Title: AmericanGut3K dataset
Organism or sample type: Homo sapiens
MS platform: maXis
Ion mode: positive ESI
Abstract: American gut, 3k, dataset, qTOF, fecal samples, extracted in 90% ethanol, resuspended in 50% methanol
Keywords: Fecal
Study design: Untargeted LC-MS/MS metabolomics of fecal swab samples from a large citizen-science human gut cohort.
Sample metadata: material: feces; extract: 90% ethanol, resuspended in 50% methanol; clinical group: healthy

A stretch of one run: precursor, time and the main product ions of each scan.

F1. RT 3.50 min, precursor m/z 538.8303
mzs = { 80.051, 89.057, 102.070, 124.083, 133.085, 134.094, 155.097, 177.112, 199.132, 221.138 };
intensities = { 12, 51, 10, 10, 100, 7, 22, 92, 21, 44 };

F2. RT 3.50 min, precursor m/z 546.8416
mzs = { 89.058, 102.069, 133.085, 144.077, 166.089, 177.116, 188.104, 221.138, 232.130, 545.283 };
intensities = { 76, 22, 100, 28, 29, 35, 24, 19, 38, 54 };

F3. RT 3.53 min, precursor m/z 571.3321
mzs = { 89.058, 133.085, 144.073, 166.090, 177.111, 188.103, 210.116, 221.138, 276.156, 568.311 };
intensities = { 61, 100, 23, 40, 49, 27, 31, 28, 16, 27 };

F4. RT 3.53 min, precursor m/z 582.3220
mzs = { 89.058, 144.080, 232.122, 571.335, 571.835, 579.288, 579.332, 579.847, 580.342, 582.323 };
intensities = { 8, 4, 7, 9, 10, 6, 7, 13, 9, 100 };

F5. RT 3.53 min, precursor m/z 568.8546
mzs = { 89.058, 90.059, 133.086, 166.091, 177.111, 188.102, 210.120, 221.133, 254.146, 567.305 };
intensities = { 100, 29, 57, 74, 40, 22, 20, 34, 19, 38 };

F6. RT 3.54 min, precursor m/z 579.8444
mzs = { 89.057, 133.086, 177.112, 254.139, 568.853, 571.339, 571.843, 577.360, 577.871, 579.846 };
intensities = { 48, 64, 27, 22, 22, 60, 38, 37, 27, 100 };

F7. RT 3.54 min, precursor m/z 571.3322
mzs = { 89.058, 133.084, 144.077, 166.090, 177.113, 188.105, 189.045, 210.115, 221.136, 276.153 };
intensities = { 100, 73, 19, 21, 14, 47, 15, 21, 13, 20 };

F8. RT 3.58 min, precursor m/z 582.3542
mzs = { 80.051, 87.044, 89.058, 133.084, 155.097, 177.112, 199.125, 221.138, 243.149, 265.163 };
intensities = { 16, 15, 93, 100, 15, 62, 20, 27, 21, 20 };

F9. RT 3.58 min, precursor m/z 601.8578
mzs = { 89.058, 177.109, 298.180, 309.192, 554.387, 559.863, 593.343, 593.837, 599.388, 601.862 };
intensities = { 37, 43, 38, 38, 33, 40, 68, 52, 37, 100 };

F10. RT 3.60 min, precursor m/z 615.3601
mzs = { 77.042, 89.058, 124.087, 133.085, 177.108, 210.113, 611.825, 612.333, 612.886, 615.355 };
intensities = { 19, 72, 17, 100, 25, 18, 26, 25, 23, 18 };

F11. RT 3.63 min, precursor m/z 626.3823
mzs = { 89.058, 133.084, 177.112, 199.128, 221.139, 243.157, 623.031, 623.875, 624.033, 624.373 };
intensities = { 18, 31, 30, 7, 12, 8, 100, 8, 32, 7 };

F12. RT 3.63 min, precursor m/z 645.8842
mzs = { 89.059, 133.087, 177.113, 265.165, 635.397, 637.373, 643.409, 643.921, 644.005, 645.888 };
intensities = { 30, 43, 31, 16, 27, 45, 12, 31, 32, 100 };

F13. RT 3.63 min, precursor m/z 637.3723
mzs = { 87.045, 89.059, 133.084, 177.113, 210.118, 221.136, 232.130, 634.330, 634.840, 637.369 };
intensities = { 24, 57, 100, 32, 24, 21, 26, 35, 19, 30 };

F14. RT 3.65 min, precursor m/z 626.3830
mzs = { 89.058, 133.085, 177.114, 221.137, 229.920, 243.152, 476.999, 622.031, 623.031, 624.040 };
intensities = { 14, 8, 10, 10, 6, 8, 6, 9, 100, 22 };

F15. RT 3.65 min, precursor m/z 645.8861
mzs = { 87.042, 133.085, 155.096, 166.090, 177.112, 221.139, 243.156, 265.153, 637.365, 644.013 };
intensities = { 29, 100, 30, 53, 94, 56, 49, 30, 35, 38 };

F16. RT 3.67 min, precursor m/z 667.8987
mzs = { 89.060, 133.086, 177.111, 232.135, 463.264, 642.199, 660.395, 665.415, 665.926, 667.906 };
intensities = { 36, 26, 34, 13, 12, 13, 13, 17, 12, 100 };

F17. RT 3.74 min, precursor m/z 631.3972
mzs = { 119.088, 215.134, 259.088, 327.144, 327.193, 328.145, 328.200, 430.257, 473.664, 631.403 };
intensities = { 4, 6, 5, 6, 100, 8, 22, 5, 4, 20 };

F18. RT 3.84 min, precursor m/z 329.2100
mzs = { 91.052, 95.048, 99.987, 105.058, 199.131, 236.150, 242.121, 295.055, 327.200, 329.210 };
intensities = { 9, 7, 8, 8, 13, 10, 10, 8, 10, 100 };

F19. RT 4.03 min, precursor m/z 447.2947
mzs = { 105.073, 161.130, 221.032, 328.119, 331.172, 384.233, 384.253, 428.313, 429.317, 447.293 };
intensities = { 2, 1, 2, 2, 1, 1, 1, 11, 2, 100 };

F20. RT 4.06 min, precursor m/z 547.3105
mzs = { 89.058, 133.087, 147.102, 177.112, 199.125, 199.139, 210.116, 212.134, 221.135, 547.315 };
intensities = { 20, 17, 19, 32, 14, 19, 17, 15, 16, 100 };

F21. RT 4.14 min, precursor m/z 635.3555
mzs = { 177.113, 199.129, 257.113, 302.193, 348.676, 403.055, 431.243, 453.128, 552.292, 635.361 };
intensities = { 15, 11, 14, 14, 11, 11, 11, 12, 12, 100 };

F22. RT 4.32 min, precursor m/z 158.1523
mzs = { 76.927, 102.090, 111.010, 116.921, 128.945, 135.028, 140.984, 158.152 };
intensities = { 6, 11, 7, 6, 7, 4, 7, 100 };

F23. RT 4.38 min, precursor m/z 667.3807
mzs = { 142.091, 145.089, 174.995, 194.048, 492.959, 559.791, 595.835, 603.697, 625.313, 667.385 };
intensities = { 8, 10, 8, 8, 8, 8, 10, 8, 8, 100 };

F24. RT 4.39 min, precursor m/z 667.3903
mzs = { 129.013, 144.087, 289.061, 305.119, 309.202, 475.734, 578.075, 583.169, 663.031, 667.386 };
intensities = { 11, 7, 8, 7, 7, 7, 8, 7, 6, 100 };

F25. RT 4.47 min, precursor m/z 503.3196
mzs = { 117.091, 124.077, 184.840, 237.035, 261.146, 315.093, 379.393, 383.692, 483.325, 503.323 };
intensities = { 14, 10, 9, 9, 13, 9, 10, 9, 9, 100 };

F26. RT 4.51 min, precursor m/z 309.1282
mzs = { 125.099, 136.021, 183.010, 207.141, 221.160, 227.123, 240.917, 249.113, 284.176, 309.131 };
intensities = { 11, 10, 9, 9, 8, 7, 8, 10, 9, 100 };

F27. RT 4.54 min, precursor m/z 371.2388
mzs = { 89.058, 152.844, 193.095, 196.119, 229.911, 279.076, 280.007, 343.128, 355.185, 371.242 };
intensities = { 10, 10, 12, 9, 11, 11, 12, 10, 9, 100 };

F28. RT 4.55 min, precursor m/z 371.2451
mzs = { 127.005, 177.125, 253.130, 335.221, 337.232, 339.010, 339.707, 345.027, 369.176, 371.240 };
intensities = { 7, 10, 8, 7, 8, 7, 7, 11, 8, 100 };

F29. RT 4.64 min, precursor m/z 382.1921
mzs = { 120.088, 121.098, 147.084, 261.141, 321.169, 322.176, 339.142, 359.027, 380.298, 382.197 };
intensities = { 26, 85, 27, 34, 85, 29, 30, 30, 25, 100 };

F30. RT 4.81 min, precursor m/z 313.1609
mzs = { 98.973, 117.069, 165.090, 196.951, 207.956, 209.118, 255.129, 279.226, 293.210, 313.165 };
intensities = { 8, 8, 7, 9, 8, 22, 20, 21, 7, 100 };

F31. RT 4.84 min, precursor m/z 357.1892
mzs = { 112.109, 134.996, 187.062, 237.162, 248.070, 257.197, 283.830, 285.102, 355.249, 357.187 };
intensities = { 6, 7, 6, 6, 6, 8, 6, 6, 20, 100 };

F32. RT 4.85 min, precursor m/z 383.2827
mzs = { 89.057, 147.119, 171.138, 172.141, 173.153, 187.143, 365.251, 366.260, 381.186, 383.288 };
intensities = { 3, 3, 100, 12, 1, 2, 6, 2, 3, 2 };

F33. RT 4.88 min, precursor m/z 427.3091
mzs = { 89.056, 133.082, 143.034, 171.138, 172.142, 287.148, 303.214, 409.279, 410.291, 427.304 };
intensities = { 1, 3, 2, 100, 9, 1, 2, 14, 3, 2 };

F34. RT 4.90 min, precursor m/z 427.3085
mzs = { 133.082, 171.138, 172.141, 215.165, 303.219, 343.131, 365.201, 404.018, 409.277, 425.208 };
intensities = { 4, 100, 11, 2, 2, 2, 3, 2, 9, 2 };

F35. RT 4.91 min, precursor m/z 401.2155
mzs = { 101.891, 115.956, 174.972, 199.144, 275.110, 337.262, 343.131, 349.018, 399.296, 401.216 };
intensities = { 6, 5, 5, 4, 6, 4, 11, 5, 5, 100 };

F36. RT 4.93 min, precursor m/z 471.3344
mzs = { 133.083, 171.138, 172.143, 177.117, 265.169, 331.170, 453.305, 454.312, 469.196, 471.333 };
intensities = { 3, 100, 4, 4, 2, 2, 14, 5, 3, 5 };

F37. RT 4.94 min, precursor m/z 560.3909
mzs = { 89.058, 133.086, 171.137, 172.141, 177.111, 303.217, 541.359, 542.361, 558.384, 560.392 };
intensities = { 6, 6, 100, 11, 3, 2, 23, 7, 48, 3 };

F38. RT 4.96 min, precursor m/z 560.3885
mzs = { 89.059, 127.113, 133.083, 171.138, 172.141, 177.113, 215.166, 541.358, 542.358, 558.385 };
intensities = { 4, 1, 6, 100, 13, 3, 1, 17, 5, 31 };

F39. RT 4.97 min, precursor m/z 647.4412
mzs = { 89.058, 127.114, 133.085, 171.138, 172.141, 177.114, 507.275, 629.411, 630.404, 647.439 };
intensities = { 8, 1, 6, 100, 12, 3, 1, 15, 3, 17 };

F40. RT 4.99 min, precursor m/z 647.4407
mzs = { 89.058, 133.085, 171.137, 172.141, 173.144, 177.112, 507.282, 629.409, 630.418, 647.439 };
intensities = { 11, 8, 100, 9, 1, 4, 3, 15, 5, 16 };

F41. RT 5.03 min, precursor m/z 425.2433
mzs = { 87.046, 89.056, 133.086, 171.137, 190.013, 305.170, 343.129, 352.795, 423.201, 425.242 };
intensities = { 11, 16, 19, 100, 10, 13, 22, 11, 18, 97 };

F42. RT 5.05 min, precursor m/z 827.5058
mzs = { 133.088, 164.040, 171.137, 343.138, 344.135, 437.196, 654.976, 823.549, 824.570, 827.494 };
intensities = { 9, 10, 17, 18, 13, 10, 10, 15, 15, 100 };

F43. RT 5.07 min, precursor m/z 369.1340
mzs = { 145.028, 175.076, 177.054, 178.056, 219.066, 245.077, 253.087, 285.112, 367.332, 369.136 };
intensities = { 32, 22, 100, 19, 19, 19, 14, 82, 40, 76 };

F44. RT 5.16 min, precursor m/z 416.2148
mzs = { 91.053, 107.084, 119.084, 120.087, 129.054, 133.064, 135.079, 136.083, 281.139, 416.218 };
intensities = { 2, 2, 100, 12, 3, 2, 17, 2, 2, 2 };

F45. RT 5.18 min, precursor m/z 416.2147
mzs = { 91.052, 107.083, 119.084, 120.088, 129.052, 133.064, 135.080, 136.082, 281.137, 416.216 };
intensities = { 1, 2, 100, 13, 1, 2, 18, 2, 2, 2 };

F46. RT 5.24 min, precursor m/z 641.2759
mzs = { 129.072, 130.070, 199.150, 461.227, 521.228, 581.207, 581.262, 639.256, 639.297, 641.278 };
intensities = { 8, 8, 19, 9, 13, 10, 22, 7, 20, 100 };

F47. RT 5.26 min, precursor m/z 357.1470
mzs = { 93.072, 95.083, 97.099, 148.939, 269.864, 299.095, 332.201, 338.228, 355.244, 357.147 };
intensities = { 5, 5, 6, 6, 6, 5, 10, 6, 9, 100 };

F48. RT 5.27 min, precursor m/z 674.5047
mzs = { 89.058, 255.192, 345.231, 357.142, 359.156, 408.051, 497.265, 626.221, 645.259, 674.511 };
intensities = { 26, 31, 24, 94, 53, 25, 25, 25, 26, 100 };

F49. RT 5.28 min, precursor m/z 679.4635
mzs = { 205.168, 332.205, 348.164, 357.150, 371.167, 431.791, 449.039, 598.438, 639.343, 679.463 };
intensities = { 3, 3, 3, 8, 4, 3, 3, 3, 3, 100 };

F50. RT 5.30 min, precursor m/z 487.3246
mzs = { 81.068, 311.023, 335.222, 369.148, 383.157, 426.150, 442.172, 444.150, 448.182, 487.323 };
intensities = { 9, 10, 12, 19, 11, 10, 10, 16, 13, 100 };

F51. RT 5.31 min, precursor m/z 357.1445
mzs = { 81.066, 95.085, 133.099, 154.943, 169.026, 170.986, 311.217, 315.180, 335.192, 357.147 };
intensities = { 7, 6, 5, 9, 6, 7, 7, 11, 5, 100 };

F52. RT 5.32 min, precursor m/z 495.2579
mzs = { 87.042, 133.101, 147.119, 175.150, 226.944, 315.190, 375.215, 435.233, 437.210, 495.260 };
intensities = { 7, 8, 7, 22, 8, 8, 30, 13, 14, 100 };

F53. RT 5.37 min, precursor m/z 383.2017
mzs = { 79.053, 107.092, 156.106, 159.071, 207.100, 223.086, 228.220, 228.973, 321.226, 383.202 };
intensities = { 14, 12, 9, 11, 12, 7, 8, 9, 7, 100 };

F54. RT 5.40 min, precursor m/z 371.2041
mzs = { 105.069, 110.067, 243.928, 267.330, 328.208, 329.200, 355.266, 369.133, 369.219, 371.202 };
intensities = { 7, 6, 5, 5, 17, 5, 8, 6, 6, 100 };

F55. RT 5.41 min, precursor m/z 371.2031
mzs = { 145.029, 149.056, 177.046, 193.086, 201.045, 201.166, 279.093, 292.020, 369.187, 371.204 };
intensities = { 5, 3, 4, 4, 4, 4, 4, 5, 4, 100 };

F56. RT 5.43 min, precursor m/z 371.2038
mzs = { 144.100, 179.069, 217.095, 263.073, 265.222, 328.198, 329.202, 341.034, 369.138, 371.202 };
intensities = { 9, 11, 11, 8, 8, 14, 17, 8, 14, 100 };

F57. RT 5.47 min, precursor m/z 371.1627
mzs = { 131.082, 151.146, 169.068, 169.161, 178.061, 208.966, 268.261, 335.041, 353.306, 371.164 };
intensities = { 7, 7, 10, 9, 8, 7, 7, 8, 10, 100 };

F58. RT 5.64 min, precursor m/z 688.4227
mzs = { 199.169, 299.210, 349.192, 373.157, 478.077, 535.305, 613.326, 619.771, 685.351, 686.424 };
intensities = { 100, 12, 17, 12, 14, 11, 12, 11, 13, 12 };

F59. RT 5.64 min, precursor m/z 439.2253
mzs = { 177.163, 199.171, 259.170, 317.206, 319.190, 320.195, 377.229, 379.207, 421.265, 437.243 };
intensities = { 48, 33, 30, 28, 73, 24, 41, 100, 32, 81 };

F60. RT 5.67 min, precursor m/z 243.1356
mzs = { 85.100, 243.132 };
intensities = { 37, 100 };

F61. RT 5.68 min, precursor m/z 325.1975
mzs = { 77.004, 83.083, 91.051, 105.065, 135.077, 185.027, 265.177, 291.193, 323.175, 325.197 };
intensities = { 10, 9, 15, 8, 10, 19, 15, 8, 9, 100 };

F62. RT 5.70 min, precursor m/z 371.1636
mzs = { 81.067, 83.083, 95.083, 155.053, 177.117, 291.139, 337.221, 337.250, 346.205, 371.161 };
intensities = { 5, 10, 7, 5, 9, 7, 8, 6, 7, 100 };

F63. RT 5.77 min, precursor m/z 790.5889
mzs = { 117.089, 129.069, 130.160, 156.098, 265.080, 297.171, 298.035, 616.215, 771.406, 790.594 };
intensities = { 21, 16, 15, 20, 15, 19, 16, 21, 16, 100 };

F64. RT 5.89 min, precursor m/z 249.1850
mzs = { 137.057, 150.949, 193.122, 194.127, 249.181 };
intensities = { 5, 7, 59, 12, 100 };

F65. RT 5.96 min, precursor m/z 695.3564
mzs = { 173.130, 187.148, 201.160, 255.209, 517.275, 575.317, 635.338, 636.344, 637.329, 695.366 };
intensities = { 11, 10, 10, 13, 14, 14, 25, 18, 15, 100 };

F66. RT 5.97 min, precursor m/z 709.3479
mzs = { 85.100, 118.085, 177.113, 211.152, 529.287, 589.292, 649.325, 707.384, 707.416, 709.345 };
intensities = { 10, 10, 11, 16, 11, 18, 19, 11, 20, 100 };

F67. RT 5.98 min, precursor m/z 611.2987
mzs = { 131.086, 229.194, 371.219, 429.262, 491.256, 549.308, 551.281, 552.294, 609.330, 611.305 };
intensities = { 5, 12, 6, 5, 16, 5, 14, 7, 14, 100 };

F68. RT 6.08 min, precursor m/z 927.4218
mzs = { 265.175, 305.224, 366.257, 685.354, 747.350, 805.392, 867.394, 925.447, 925.566, 927.420 };
intensities = { 11, 16, 9, 10, 12, 11, 19, 23, 17, 100 };

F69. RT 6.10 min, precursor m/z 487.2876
mzs = { 81.071, 86.103, 94.874, 99.079, 147.036, 149.118, 167.083, 235.171, 280.090, 487.286 };
intensities = { 9, 7, 9, 7, 7, 7, 8, 9, 7, 100 };

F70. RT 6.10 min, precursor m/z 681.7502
mzs = { 89.058, 127.149, 133.087, 146.092, 177.112, 291.233, 333.219, 451.230, 680.113, 681.749 };
intensities = { 96, 41, 82, 44, 74, 57, 51, 40, 35, 100 };

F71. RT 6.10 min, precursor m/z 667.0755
mzs = { 89.058, 133.087, 177.113, 188.102, 254.254, 276.163, 287.184, 451.229, 660.060, 667.069 };
intensities = { 28, 28, 35, 15, 12, 14, 20, 16, 14, 100 };

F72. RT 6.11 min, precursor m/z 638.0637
mzs = { 85.100, 89.058, 127.144, 131.070, 133.086, 177.112, 188.104, 221.139, 636.067, 638.061 };
intensities = { 25, 42, 32, 26, 100, 35, 34, 21, 31, 74 };

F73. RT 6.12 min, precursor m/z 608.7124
mzs = { 89.058, 102.066, 133.087, 155.097, 166.090, 177.112, 247.205, 291.231, 495.259, 608.709 };
intensities = { 100, 28, 73, 29, 39, 84, 28, 36, 34, 89 };

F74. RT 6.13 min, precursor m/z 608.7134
mzs = { 85.100, 89.059, 133.085, 177.111, 221.138, 229.195, 551.289, 603.043, 606.722, 608.705 };
intensities = { 36, 88, 100, 59, 27, 71, 36, 28, 30, 76 };

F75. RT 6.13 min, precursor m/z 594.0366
mzs = { 87.042, 89.058, 121.064, 133.085, 144.078, 166.089, 177.108, 247.205, 592.385, 594.029 };
intensities = { 37, 92, 34, 100, 45, 34, 51, 34, 33, 59 };

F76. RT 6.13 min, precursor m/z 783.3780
mzs = { 483.268, 484.275, 543.296, 603.313, 663.328, 723.364, 724.369, 779.441, 781.399, 783.382 };
intensities = { 8, 8, 11, 11, 7, 22, 19, 12, 32, 100 };

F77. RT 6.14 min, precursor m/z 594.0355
mzs = { 85.100, 89.057, 133.085, 166.091, 177.112, 188.104, 210.119, 588.026, 592.047, 594.033 };
intensities = { 31, 77, 100, 33, 49, 33, 34, 25, 37, 62 };

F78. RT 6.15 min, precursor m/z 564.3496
mzs = { 89.058, 133.084, 144.074, 166.091, 177.112, 232.133, 291.230, 333.216, 407.207, 564.354 };
intensities = { 100, 89, 43, 42, 58, 45, 42, 39, 48, 45 };

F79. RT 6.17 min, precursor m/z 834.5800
mzs = { 89.058, 133.084, 177.112, 227.201, 228.205, 639.361, 817.557, 818.564, 832.550, 834.579 };
intensities = { 8, 10, 5, 100, 12, 2, 4, 2, 2, 46 };

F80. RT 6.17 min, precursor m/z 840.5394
mzs = { 227.201, 228.203, 639.352, 836.590, 837.507, 837.998, 838.506, 839.010, 840.540 };
intensities = { 2, 3, 2, 2, 5, 4, 3, 2, 100 };

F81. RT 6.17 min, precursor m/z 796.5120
mzs = { 227.199, 228.206, 595.334, 792.565, 793.476, 793.981, 794.484, 796.512 };
intensities = { 2, 1, 2, 2, 10, 7, 4, 100 };

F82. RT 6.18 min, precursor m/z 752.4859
mzs = { 133.085, 551.301, 749.452, 749.954, 750.457, 750.952, 752.486 };
intensities = { 2, 2, 8, 7, 4, 2, 100 };

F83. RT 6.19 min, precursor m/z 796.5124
mzs = { 227.200, 228.203, 595.333, 792.560, 793.478, 793.976, 794.482, 796.513 };
intensities = { 2, 2, 2, 2, 4, 2, 2, 100 };

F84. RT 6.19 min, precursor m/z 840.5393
mzs = { 228.203, 639.359, 836.575, 837.509, 837.575, 838.505, 840.540 };
intensities = { 2, 2, 2, 2, 2, 3, 100 };

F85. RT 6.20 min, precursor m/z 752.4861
mzs = { 227.201, 228.204, 551.306, 749.448, 749.944, 752.486 };
intensities = { 2, 2, 3, 2, 2, 100 };

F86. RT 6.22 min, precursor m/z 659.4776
mzs = { 89.058, 133.085, 177.111, 227.201, 228.204, 229.207, 463.252, 641.447, 642.452, 659.476 };
intensities = { 5, 5, 3, 100, 13, 1, 2, 11, 3, 18 };

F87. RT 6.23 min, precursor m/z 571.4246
mzs = { 89.058, 133.085, 177.112, 227.200, 228.204, 229.207, 553.396, 554.399, 555.401, 571.425 };
intensities = { 4, 5, 3, 100, 16, 2, 22, 7, 1, 14 };

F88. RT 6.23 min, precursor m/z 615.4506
mzs = { 89.058, 133.085, 177.112, 227.201, 228.204, 229.205, 419.225, 597.422, 598.423, 615.451 };
intensities = { 4, 5, 2, 100, 16, 1, 1, 12, 4, 14 };

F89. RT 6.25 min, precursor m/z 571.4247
mzs = { 89.058, 133.085, 177.111, 227.201, 228.204, 229.207, 375.199, 553.394, 554.398, 571.424 };
intensities = { 3, 4, 2, 100, 16, 2, 1, 16, 4, 10 };

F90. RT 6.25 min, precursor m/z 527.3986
mzs = { 89.058, 133.086, 177.113, 221.138, 227.201, 228.204, 229.206, 509.368, 510.372, 527.398 };
intensities = { 2, 3, 2, 1, 100, 14, 1, 17, 5, 6 };

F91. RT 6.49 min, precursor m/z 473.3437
mzs = { 117.090, 175.136, 181.099, 206.147, 363.176, 388.277, 419.226, 470.792, 471.314, 473.348 };
intensities = { 41, 11, 8, 8, 12, 9, 14, 8, 12, 100 };

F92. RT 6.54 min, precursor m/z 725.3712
mzs = { 139.116, 173.130, 426.275, 485.292, 545.312, 605.332, 665.351, 666.360, 723.397, 725.377 };
intensities = { 5, 4, 5, 8, 15, 6, 18, 7, 11, 100 };

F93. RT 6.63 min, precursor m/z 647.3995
mzs = { 149.131, 285.258, 325.271, 405.291, 525.337, 526.345, 585.350, 633.461, 644.413, 647.398 };
intensities = { 4, 4, 3, 5, 5, 4, 4, 3, 3, 100 };

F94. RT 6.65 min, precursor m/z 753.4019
mzs = { 573.352, 633.355, 693.382, 749.408, 749.469, 750.477, 751.431, 751.473, 751.526, 753.407 };
intensities = { 12, 18, 38, 17, 61, 32, 33, 20, 20, 100 };

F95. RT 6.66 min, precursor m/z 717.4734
mzs = { 117.088, 202.130, 227.203, 268.175, 283.239, 292.154, 397.999, 419.220, 676.407, 717.478 };
intensities = { 4, 4, 5, 4, 5, 4, 4, 5, 5, 100 };

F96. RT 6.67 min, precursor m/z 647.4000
mzs = { 159.122, 163.146, 169.127, 187.149, 212.875, 585.356, 611.349, 644.354, 645.413, 647.401 };
intensities = { 8, 9, 7, 7, 7, 10, 8, 7, 34, 100 };

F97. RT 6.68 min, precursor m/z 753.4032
mzs = { 453.297, 513.314, 573.346, 633.353, 693.382, 750.420, 750.482, 751.419, 751.519, 753.403 };
intensities = { 12, 16, 9, 13, 24, 8, 14, 30, 18, 100 };

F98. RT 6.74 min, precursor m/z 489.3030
mzs = { 81.067, 89.057, 177.114, 202.136, 234.232, 255.232, 256.231, 293.238, 487.358, 489.306 };
intensities = { 6, 4, 4, 6, 6, 63, 14, 4, 49, 100 };

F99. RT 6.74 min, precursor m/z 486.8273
mzs = { 89.058, 133.083, 245.230, 251.237, 255.231, 256.236, 283.278, 313.280, 413.251, 485.269 };
intensities = { 12, 9, 7, 8, 100, 14, 7, 7, 7, 42 };

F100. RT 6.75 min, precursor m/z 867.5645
mzs = { 89.060, 133.083, 177.109, 255.234, 256.234, 639.365, 863.622, 864.620, 865.475, 867.566 };
intensities = { 1, 1, 1, 5, 4, 1, 5, 2, 1, 100 };
